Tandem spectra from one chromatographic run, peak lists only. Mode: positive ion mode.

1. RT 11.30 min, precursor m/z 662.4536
99.086;60.55
117.096;78.32
133.090;69.43
157.126;54.15
177.116;52.29
233.180;47.92
409.271;53.91
424.274;48.14
431.282;51.46
447.291;59.52
453.295;51.86
467.317;47.12
475.308;45.87
511.336;47.12
519.337;59.72
526.352;45.87
563.376;47.73
659.201;58.06
659.446;56.40
659.698;47.51
660.191;100.00
660.434;47.12

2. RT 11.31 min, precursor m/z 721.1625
117.096;3.74
175.137;2.62
389.253;3.15
402.262;3.18
409.270;3.67
431.282;4.92
433.278;3.91
438.291;4.29
447.295;3.90
460.304;4.91
467.311;4.40
489.324;4.94
491.320;2.87
496.331;3.01
505.336;3.29
518.343;3.12
563.377;2.83
607.404;2.58
621.420;3.01
665.447;3.11
679.463;3.60
721.162;100.00

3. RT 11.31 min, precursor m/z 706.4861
117.096;4.50
175.137;3.46
351.228;3.21
380.249;5.68
389.253;5.68
409.269;6.76
438.290;7.08
447.295;7.37
467.311;8.00
467.812;4.32
496.332;5.89
496.833;3.14
505.335;6.87
525.351;5.20
525.857;3.49
554.373;3.13
563.378;5.64
621.419;5.84
679.461;7.26
686.804;4.66
687.140;4.39
706.486;100.00

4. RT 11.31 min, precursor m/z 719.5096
117.096;100.00
175.137;82.42
389.252;76.51
402.260;69.48
409.268;61.96
431.281;95.21
433.278;76.86
438.290;82.23
447.293;90.87
460.302;89.40
467.310;72.75
489.323;89.60
491.320;70.70
496.331;67.72
505.336;77.73
518.346;79.64
549.362;58.74
563.378;76.56
607.403;71.29
621.418;73.10
665.446;61.87
679.461;86.38

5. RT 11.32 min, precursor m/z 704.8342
117.096;61.04
175.137;47.00
380.249;60.79
389.253;65.43
409.270;68.65
438.290;85.21
438.793;43.90
447.295;100.00
467.310;86.33
467.812;47.92
496.332;64.26
496.835;39.23
505.336;80.27
525.352;55.03
554.374;39.40
563.377;73.29
621.418;87.16
679.461;88.09
686.804;38.06
701.481;54.25
701.813;84.47
702.149;54.30

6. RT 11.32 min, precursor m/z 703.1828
117.096;65.67
175.137;51.61
351.227;33.40
380.249;60.40
389.253;70.90
409.270;89.36
409.772;38.26
438.290;100.00
438.790;42.48
447.294;94.73
467.311;95.21
467.811;41.21
496.331;80.03
496.835;42.26
505.337;75.00
525.352;62.40
525.853;34.47
554.375;42.33
563.377;74.37
621.418;73.44
679.461;96.19
701.479;70.31

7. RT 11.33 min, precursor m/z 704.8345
117.096;66.06
175.137;45.53
351.229;30.35
380.248;52.93
389.253;75.98
409.269;88.82
409.771;32.91
438.291;87.40
438.793;46.26
447.295;100.00
467.312;90.97
467.812;42.53
496.333;70.31
496.834;41.38
505.336;87.99
525.354;56.40
554.375;39.92
563.378;75.59
621.422;85.01
679.462;95.90
701.481;40.60
701.816;59.13

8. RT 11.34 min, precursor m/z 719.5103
117.096;87.26
175.138;78.22
380.248;57.67
389.254;66.06
402.262;68.41
409.270;86.33
431.284;100.00
433.278;81.54
438.292;70.41
447.294;85.11
460.302;85.35
467.310;75.93
489.324;82.76
496.331;67.68
505.337;84.52
518.343;60.40
549.361;62.35
563.376;79.88
607.407;71.53
621.420;72.66
665.448;83.98
679.462;83.94

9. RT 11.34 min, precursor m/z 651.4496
99.084;32.28
117.096;56.64
175.139;59.38
177.116;37.08
374.233;34.84
424.279;43.02
431.279;42.07
438.294;37.55
453.294;39.97
475.307;39.01
490.319;46.70
504.331;33.72
511.340;41.26
518.345;34.99
526.349;32.74
540.362;33.40
554.371;46.56
563.370;32.59
648.436;54.25
648.931;68.21
649.187;100.00
649.432;60.99

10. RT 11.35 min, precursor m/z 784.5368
99.085;3.53
117.096;5.37
157.127;3.74
175.137;3.81
391.231;2.87
409.267;3.63
410.259;3.22
438.287;3.22
439.281;4.38
447.295;3.74
467.310;3.52
468.305;3.41
497.326;4.28
525.354;3.18
526.343;4.36
555.366;3.25
563.379;3.39
621.418;3.51
623.399;3.45
679.458;3.36
737.506;3.65
784.537;100.00

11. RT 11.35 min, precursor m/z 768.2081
99.086;51.86
117.096;100.00
157.126;54.83
175.136;79.39
417.267;69.09
446.284;69.82
447.295;62.16
467.314;58.45
475.307;62.60
505.337;67.48
533.348;71.39
563.378;52.88
621.418;56.74
679.465;69.63
720.827;78.08
721.166;78.47
721.494;63.13
737.503;68.95
753.503;58.74
764.857;87.16
765.192;82.67
765.522;92.48

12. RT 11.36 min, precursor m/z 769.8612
117.096;3.93
157.127;3.99
409.271;2.89
417.268;3.95
438.293;3.79
446.292;3.61
447.296;2.84
467.311;3.38
475.309;4.40
496.334;3.26
504.330;3.81
505.335;3.32
525.349;3.02
533.352;3.16
562.371;3.18
563.381;2.91
621.420;2.86
679.458;3.07
720.833;2.98
721.162;3.42
737.505;3.75
769.861;100.00

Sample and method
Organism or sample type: Mus musculus
Mass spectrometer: impact
Study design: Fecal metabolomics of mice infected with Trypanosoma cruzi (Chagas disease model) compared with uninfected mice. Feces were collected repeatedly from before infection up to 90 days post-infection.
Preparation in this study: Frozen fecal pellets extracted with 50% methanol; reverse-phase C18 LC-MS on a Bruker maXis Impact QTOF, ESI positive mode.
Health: healthy
Time: day 28 post-infection
Method: LC-MS C18 positive ESI, maXis Impact
Material: feces
Latitude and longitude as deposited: 32.84 N, 117.26 W
Treatment: uninfected control
Extract: 50% methanol
Infection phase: post
Accession: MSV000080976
